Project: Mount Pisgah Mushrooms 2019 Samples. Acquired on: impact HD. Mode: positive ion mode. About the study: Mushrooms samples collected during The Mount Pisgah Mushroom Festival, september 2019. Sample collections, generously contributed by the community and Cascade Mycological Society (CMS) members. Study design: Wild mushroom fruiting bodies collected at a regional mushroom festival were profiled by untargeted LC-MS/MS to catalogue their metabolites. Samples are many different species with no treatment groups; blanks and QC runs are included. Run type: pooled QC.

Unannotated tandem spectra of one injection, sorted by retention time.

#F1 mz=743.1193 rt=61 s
644.0244 4
624.0246 5
623.0336 9
622.0275 100
122.0714 20
105.0415 20

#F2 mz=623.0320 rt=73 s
623.0319 100
558.0146 29
541.0088 8
540.0043 86
477.9844 29
475.9899 16
455.9829 11
415.9651 9
413.9704 10
393.9621 19

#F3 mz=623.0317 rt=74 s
623.0314 100
558.0147 28
541.0046 9
540.0033 75
477.9860 28
475.9892 15
455.9824 13
415.9669 8
413.9724 10
393.9643 13

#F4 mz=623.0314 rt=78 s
623.0319 100
558.0150 23
541.0059 10
540.0037 74
477.9861 29
475.9903 15
455.9836 17
415.9644 11
413.9689 12
393.9628 15

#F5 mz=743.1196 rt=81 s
644.0068 5
623.0309 16
622.0298 100
540.0026 5
122.0717 18
105.0423 18

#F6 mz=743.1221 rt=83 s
624.0300 6
623.0225 11
622.0302 100
122.0709 25
105.0435 23

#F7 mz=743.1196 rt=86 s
644.0114 6
623.0359 15
622.0283 100
122.0709 17
105.0406 17

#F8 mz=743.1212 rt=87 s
644.0178 5
623.0275 11
622.0276 100
122.0718 20
105.0420 16

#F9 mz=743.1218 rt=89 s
644.0172 7
623.0330 20
622.0284 100
540.0066 4
122.0705 13
105.0419 11

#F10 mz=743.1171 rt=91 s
644.0045 7
623.0287 11
622.0278 100
122.0703 9
105.0419 13

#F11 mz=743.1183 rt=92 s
623.0355 18
622.0287 100
122.0701 15
105.0416 22

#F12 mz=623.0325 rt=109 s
623.0323 100
558.0154 23
541.0084 8
540.0034 73
477.9858 26
475.9911 18
455.9830 13
415.9651 9
413.9712 12
393.9643 15

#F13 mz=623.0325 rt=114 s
623.0317 100
558.0147 24
540.0049 73
477.9844 24
475.9904 16
455.9830 14
415.9673 9
413.9713 10
393.9643 15
331.9437 10

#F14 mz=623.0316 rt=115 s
623.0318 100
558.0163 24
541.0074 8
540.0040 78
477.9853 35
475.9905 16
455.9832 12
415.9684 10
413.9723 10
393.9648 11

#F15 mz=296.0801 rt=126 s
296.0799 100
269.0491 10
268.0469 17
240.0519 4
237.0571 7
236.0524 41
200.0503 5
168.0586 5
158.9068 7

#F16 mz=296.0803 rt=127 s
296.0811 100
269.0524 10
268.0466 10
240.0523 6
236.0553 31
228.0937 3
209.0626 5
201.0626 3
200.0545 8
168.0606 6

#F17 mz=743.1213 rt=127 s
623.0314 17
622.0300 100
123.0720 5
122.0716 18
105.0418 8

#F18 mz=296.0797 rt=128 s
296.0795 100
268.0798 5
268.0475 23
237.0595 4
236.0558 39
200.0469 5
181.0694 6
180.0637 6
168.0625 4
158.8819 3

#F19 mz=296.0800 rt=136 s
296.0814 100
268.0831 10
268.0481 21
240.0490 4
237.0594 5
236.0552 33
200.0532 4
168.0571 4
158.9065 3
130.9768 3

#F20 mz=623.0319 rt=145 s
623.0316 100
558.0150 23
540.0031 76
477.9851 26
475.9902 10
455.9834 15
415.9665 10
413.9720 8
393.9640 14
331.9443 9

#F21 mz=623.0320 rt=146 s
623.0320 100
558.0135 21
541.0055 10
540.0043 72
477.9861 28
475.9900 16
455.9846 14
415.9689 10
413.9679 8
393.9642 15

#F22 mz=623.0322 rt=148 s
623.0324 100
558.0168 24
541.0037 9
540.0035 80
477.9836 31
475.9920 15
455.9829 16
415.9669 9
413.9708 10
393.9635 14

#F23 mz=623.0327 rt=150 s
623.0318 100
558.0151 25
541.0076 8
540.0050 73
477.9858 27
475.9894 18
455.9815 12
415.9665 9
413.9730 9
393.9643 14

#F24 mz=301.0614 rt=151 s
301.0612 100
229.0561 4
227.0089 4
226.0117 15
207.9991 4
186.0113 5
180.0298 6
162.0157 9
146.0449 7
145.0373 15

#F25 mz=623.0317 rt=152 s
623.0323 100
558.0165 21
541.0049 8
540.0045 78
477.9849 28
475.9894 15
455.9834 14
415.9652 11
413.9705 9
393.9623 14

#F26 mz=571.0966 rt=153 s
303.0595 6
302.0638 15
301.0614 100
293.0019 16

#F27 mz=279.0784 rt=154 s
279.0780 12
213.0963 19
204.0257 48
186.0137 33
155.9890 48
125.0631 6
124.0612 100
122.0451 8
108.0167 58
92.0196 36

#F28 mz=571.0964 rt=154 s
303.0577 5
302.0643 13
301.0613 100
293.0030 13

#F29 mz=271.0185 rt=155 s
156.9915 5
155.9889 74
116.0012 14
110.0326 7
109.0201 7
108.0169 100
93.0239 7
92.0200 79
65.0058 5

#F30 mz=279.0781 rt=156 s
279.0795 16
213.0960 28
204.0261 56
186.0140 35
155.9894 54
124.0611 100
123.0515 6
122.0452 9
108.0168 70
92.0196 59

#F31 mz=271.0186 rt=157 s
177.9585 4
157.9880 4
155.9885 77
130.9771 6
116.0000 13
110.0326 5
109.0192 7
108.0167 100
92.0196 92

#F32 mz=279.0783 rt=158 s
279.0791 11
213.0959 17
204.0259 47
186.0128 40
155.9888 50
124.0608 100
122.0457 11
109.0212 8
108.0166 79
92.0201 42

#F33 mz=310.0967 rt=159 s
310.0966 59
283.0673 9
282.0639 46
239.0743 19
238.0710 100
210.0735 14
210.0376 23
182.0400 8

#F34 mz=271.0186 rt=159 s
271.0201 7
177.9535 6
155.9891 73
130.9758 32
116.0012 8
110.0316 11
109.0245 6
108.0168 100
93.0282 5
92.0200 72

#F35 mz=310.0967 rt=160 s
310.0964 62
283.0664 14
282.0636 90
239.0736 15
238.0710 100
211.0763 4
211.0411 6
210.0741 26
210.0375 41
182.0404 10

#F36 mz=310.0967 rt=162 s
310.0966 46
283.0669 12
282.0633 67
239.0747 11
238.0708 100
211.0410 5
210.0741 24
210.0371 30
182.0389 10

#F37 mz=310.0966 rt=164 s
310.0956 51
283.0649 9
282.0635 69
239.0744 14
238.0708 100
211.0768 7
211.0402 4
210.0738 24
210.0383 34
182.0402 11

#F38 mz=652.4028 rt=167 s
440.2455 15
409.2729 4
310.2007 16
245.1171 11
244.1145 100
213.1448 12
197.1096 9
185.1456 5
169.1130 16
147.0540 9

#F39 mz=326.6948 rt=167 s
244.1141 100
227.0865 51
213.1415 40
185.1450 61
169.1125 89
147.0539 70
130.0257 29
86.0671 33
72.0484 32
70.0314 27

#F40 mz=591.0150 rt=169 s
308.9887 30
307.9943 13
306.9913 100
285.0068 4
155.9883 7

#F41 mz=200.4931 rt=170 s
188.9846 11
187.9524 14
185.9547 100
169.9394 9
167.9421 43
155.9886 45
108.0168 55
107.0322 14
92.0197 29
74.8983 8

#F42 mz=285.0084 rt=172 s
155.9887 71
129.9913 12
110.0356 7
109.0197 5
108.0165 100
93.0233 5
92.0198 68
65.0049 5

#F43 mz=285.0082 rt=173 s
155.9886 90
129.9923 5
108.0169 100
92.0198 76
65.0063 8

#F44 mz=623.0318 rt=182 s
623.0325 100
558.0146 26
540.0037 74
477.9850 27
475.9888 13
455.9828 13
415.9677 11
413.9690 9
393.9628 17
331.9442 8

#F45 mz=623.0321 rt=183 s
623.0327 100
558.0157 29
541.0069 12
540.0042 90
477.9856 30
475.9899 20
455.9830 20
415.9662 13
413.9718 10
393.9644 19

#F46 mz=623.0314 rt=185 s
623.0322 100
558.0149 23
540.0042 82
477.9845 33
475.9890 16
455.9820 15
415.9675 10
413.9706 11
393.9641 15
331.9424 12

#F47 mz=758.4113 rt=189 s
758.4146 11
589.3052 12
588.3009 39
491.2482 11
345.1753 18
344.1718 100
268.1511 8
245.1133 16
227.0873 27
217.1183 12

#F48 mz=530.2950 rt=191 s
376.2145 4
302.1370 5
284.1268 11
256.1319 5
230.1393 15
229.1392 100
155.0583 44
127.0616 32
120.0550 12
70.0319 17

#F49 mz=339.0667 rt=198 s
339.0647 70
273.0837 29
201.0340 18
183.9870 34
156.0542 68
155.0459 49
154.0386 100
136.0142 16
125.0319 14
120.0169 21

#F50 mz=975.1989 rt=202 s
357.0374 6
356.0375 15
355.0357 100
333.0528 11

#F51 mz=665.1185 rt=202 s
622.0295 26
385.0443 12
357.0359 6
356.0410 14
355.0365 100
334.0567 6
333.0523 27
155.9874 5

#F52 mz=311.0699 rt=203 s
311.0688 16
245.0876 10
218.0065 8
173.0375 11
156.0543 100
155.9890 35
155.0459 7
154.0383 11
108.0166 40
92.0198 28

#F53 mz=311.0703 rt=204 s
311.0685 17
245.0880 11
218.0052 7
173.0374 13
156.0543 100
155.9889 31
155.0462 9
154.0381 8
108.0167 37
92.0199 23

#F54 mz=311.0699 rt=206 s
311.0710 18
245.0856 10
173.0388 10
157.0582 12
156.0545 100
155.9889 31
154.0382 9
127.0260 10
108.0169 42
92.0194 25

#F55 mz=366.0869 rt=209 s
366.0864 100
337.1995 13
320.1888 8
319.1844 12
309.1286 6
277.1285 6
222.0950 7
206.9824 6
148.9936 10
105.0416 6

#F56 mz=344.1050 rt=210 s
317.0762 7
316.0699 22
300.0670 4
299.0616 6
298.0592 44
271.0648 8
270.0626 100
242.0657 4
214.0680 5
185.0646 9

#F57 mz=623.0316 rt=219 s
623.0321 100
558.0151 24
541.0067 10
540.0035 72
477.9850 30
475.9905 15
455.9833 12
415.9663 10
393.9639 16
331.9447 10

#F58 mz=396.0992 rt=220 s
267.9775 17
222.0103 27
221.0141 8
220.0103 82
206.0107 24
205.0168 9
204.0147 100
179.0490 8
176.9937 10
169.0407 34

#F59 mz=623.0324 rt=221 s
623.0315 100
558.0167 24
540.0038 77
477.9851 30
475.9913 19
455.9825 13
415.9670 10
413.9710 11
393.9644 19
331.9454 10

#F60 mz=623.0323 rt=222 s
623.0313 100
558.0143 26
541.0071 9
540.0034 75
477.9856 28
475.9897 15
455.9809 15
415.9654 11
413.9722 11
393.9630 15

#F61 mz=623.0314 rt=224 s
623.0308 100
558.0157 25
541.0066 9
540.0026 69
477.9872 31
475.9884 15
455.9827 15
415.9672 8
413.9702 9
393.9634 16

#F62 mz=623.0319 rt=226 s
623.0320 100
558.0151 22
541.0057 11
540.0046 72
477.9853 26
475.9904 16
455.9818 14
413.9712 11
393.9644 16
278.1772 12

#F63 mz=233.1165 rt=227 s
233.1162 65
218.0919 100
217.0836 35
205.0827 53
204.0744 56
203.0674 68
191.0663 76
178.0575 27
117.0433 27
91.0243 41

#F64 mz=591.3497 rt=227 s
279.1812 23
278.1772 100
233.1167 16

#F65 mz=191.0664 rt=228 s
191.0662 100
189.0506 42
178.0579 6
166.0521 3
165.0483 26
115.0257 2

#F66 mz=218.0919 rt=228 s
218.0906 54
216.0740 19
215.0701 20
204.0694 17
203.0667 100
202.0592 97
190.0580 6
148.9920 8

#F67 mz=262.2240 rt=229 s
262.2237 33
215.2030 12
214.1996 100
130.9769 7
118.0603 5
88.0454 18

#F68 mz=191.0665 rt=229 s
191.0668 100
189.0503 28
178.0576 10
165.0492 19
164.9606 3
153.0429 4
135.0197 5
107.0213 6

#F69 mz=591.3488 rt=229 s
563.9576 6
351.0942 11
350.0902 33
279.1822 31
278.1772 100
234.1179 6
233.1157 13
172.9998 5
156.0634 6

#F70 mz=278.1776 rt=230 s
278.1771 40
233.1167 81
218.0919 68
205.0828 54
191.0663 100
179.0649 35
155.0632 35
117.0432 71
105.0417 57
91.0242 51

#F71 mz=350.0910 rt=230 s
350.0899 100
334.0940 6
322.0540 4
130.9773 8

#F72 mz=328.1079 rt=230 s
301.0780 6
300.0771 29
284.0754 6
283.0648 15
282.0634 100
198.0740 8

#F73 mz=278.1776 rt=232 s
278.1776 44
233.1163 86
218.0920 72
205.0832 53
191.0661 100
179.0647 33
155.0627 42
117.0433 74
105.0418 61
91.0244 49

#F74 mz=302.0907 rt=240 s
274.0577 9
257.0483 13
256.0462 100
200.0505 9
172.0543 13

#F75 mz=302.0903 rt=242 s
281.1113 5
275.0632 6
274.0568 11
257.0475 14
256.0469 100
247.0739 7
227.0886 7
201.0597 6
200.0505 7
172.0520 10

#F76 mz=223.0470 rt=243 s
210.9917 8
209.9953 19
208.9939 100
208.0164 14
207.0145 82
192.9787 8
191.9824 11
190.9818 84
169.0132 9
162.9456 5

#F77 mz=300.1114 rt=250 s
269.0867 17
268.0831 100
212.0897 10
184.0919 4

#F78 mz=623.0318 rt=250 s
323.0980 20
322.0946 100

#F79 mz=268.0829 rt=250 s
268.0831 100
213.0925 7
212.0896 46
196.0937 2
185.0968 8
184.0923 53

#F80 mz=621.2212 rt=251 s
540.0039 10
477.9856 4
323.0978 20
322.0948 100

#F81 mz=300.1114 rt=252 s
286.0943 5
269.0865 16
268.0832 100
212.0900 14
184.0919 6

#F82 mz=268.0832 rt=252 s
268.0831 100
240.0851 4
213.0921 7
212.0887 51
196.0948 6
185.0948 8
184.0924 64
148.9887 3
130.9771 7

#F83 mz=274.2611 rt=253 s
274.2610 100
257.2534 3
256.2495 18
230.2324 4
212.2184 1
106.0581 11
102.0628 4
89.0476 1
88.0454 11
70.0318 2

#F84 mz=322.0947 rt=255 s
322.0951 100
320.0737 13
296.1281 3
261.1318 4
130.9760 3

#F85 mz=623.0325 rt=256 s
623.0320 100
558.0147 22
541.0095 9
540.0032 79
477.9847 29
475.9929 13
455.9834 16
413.9734 9
393.9646 13
331.9448 10

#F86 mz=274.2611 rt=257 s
274.2621 100
272.2438 14
256.2491 21
255.2363 14
254.2337 43
235.1532 25
191.0692 12
179.0881 17
106.0585 13
105.0421 15

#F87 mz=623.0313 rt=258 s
623.0315 100
558.0159 23
541.0055 12
540.0035 72
477.9862 23
475.9901 14
455.9828 13
415.9673 9
413.9704 9
393.9645 14

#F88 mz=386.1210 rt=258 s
386.1203 64
293.0607 8
232.1096 8
231.1078 50
230.0979 55
229.0927 100
215.0761 15
155.9890 13
125.0327 11
106.0377 11

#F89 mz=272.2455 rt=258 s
256.2486 23
255.2323 10
254.2339 100
148.9906 5
130.9827 5
119.0587 5
106.0597 7
104.0441 5
100.0496 9
86.0283 18

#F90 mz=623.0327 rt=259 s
623.0320 100
558.0145 23
541.0066 11
540.0046 82
477.9851 27
475.9877 16
455.9823 13
415.9663 11
393.9640 17
351.9514 9

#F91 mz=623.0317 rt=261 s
623.0328 100
558.0152 25
541.0052 10
540.0042 72
477.9860 32
475.9902 18
455.9847 14
415.9662 9
413.9716 10
393.9642 14

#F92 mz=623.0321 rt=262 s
623.0314 100
558.0133 24
541.0046 11
540.0046 82
477.9844 32
475.9898 19
455.9830 14
415.9671 12
413.9703 11
393.9632 20

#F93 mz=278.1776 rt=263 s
278.1767 50
233.1163 100
218.0927 63
192.0729 27
191.0665 86
179.0647 25
155.0639 44
117.0432 80
105.0415 60
91.0234 47

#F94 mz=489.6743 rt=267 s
489.6743 21
343.1109 12
342.1082 100
334.1052 6
333.1030 56
328.0920 27
319.0867 12
314.0757 9
268.0836 8

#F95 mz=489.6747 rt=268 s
489.6750 15
343.1111 12
342.1083 100
334.1045 6
333.1030 50
328.0919 31
319.0869 11
314.0757 11
268.0837 9

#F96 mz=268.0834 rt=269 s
268.0832 100
213.0929 6
212.0894 52
196.0939 4
185.0958 8
184.0923 57

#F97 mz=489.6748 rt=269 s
489.6727 22
416.0893 9
398.0809 18
343.1067 10
342.1064 100
336.1135 32
333.1037 39
328.0923 31
319.0822 11
268.0831 13

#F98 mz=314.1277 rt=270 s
286.0951 4
269.0866 17
268.0833 100
212.0899 10

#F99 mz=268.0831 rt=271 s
268.0828 100
240.0869 3
213.0928 9
212.0898 63
197.0663 4
185.0960 8
184.0919 61
169.0679 3
168.0591 3
156.0581 3

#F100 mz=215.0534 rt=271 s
213.0982 63
212.0897 83
190.0671 96
187.1051 53
184.0912 100
162.0761 74
159.0686 52
130.9732 49
97.9656 60
